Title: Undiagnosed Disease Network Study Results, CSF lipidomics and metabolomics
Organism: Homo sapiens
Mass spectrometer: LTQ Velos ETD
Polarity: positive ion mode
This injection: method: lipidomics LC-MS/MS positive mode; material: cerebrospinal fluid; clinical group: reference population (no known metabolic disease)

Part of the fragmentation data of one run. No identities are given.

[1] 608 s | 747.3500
631.584 2
687.408 17
688.253 44
689.320 100
690.272 3
710.916 3
729.762 4
739.550 2

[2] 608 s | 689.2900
200.989 16
333.083 20
388.152 16
389.146 58
521.107 13
576.176 19
577.171 74
632.238 25
633.233 100
689.296 24

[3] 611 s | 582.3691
375.110 51
431.179 100
470.207 10
487.230 47
525.291 3
526.256 79

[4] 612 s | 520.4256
333.139 12
460.229 16
461.288 45
462.383 20
463.210 7
464.121 20
465.026 11
484.282 15
503.323 100
514.175 9

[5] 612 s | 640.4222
96.080 70
375.172 7
431.235 12
487.297 7
526.307 4
582.370 100

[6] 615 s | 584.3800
96.081 100
97.084 24
375.172 10
376.175 15
377.178 2
431.234 4
432.238 11
488.301 3
527.311 3
584.373 7

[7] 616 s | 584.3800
375.231 28
376.195 40
431.238 40
432.243 94
433.201 12
487.287 14
488.276 54
526.353 15
527.302 100
528.244 16

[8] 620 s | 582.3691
375.160 50
431.205 100
470.239 12
487.242 52
525.220 3
526.286 79

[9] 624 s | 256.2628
102.092 4
116.030 5
172.127 4
196.087 4
197.192 6
214.240 8
220.168 8
238.158 17
239.162 8
256.261 100

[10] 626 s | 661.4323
487.364 7
576.159 5
585.487 4
601.372 7
603.266 100
603.978 4
625.365 5
643.281 11
644.347 5
652.579 10

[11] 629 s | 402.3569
156.106 7
174.138 90
269.245 100
283.307 4
311.304 2
312.351 9
384.356 11
385.351 2

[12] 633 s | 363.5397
90.126 100
110.150 14
149.023 50
307.129 24
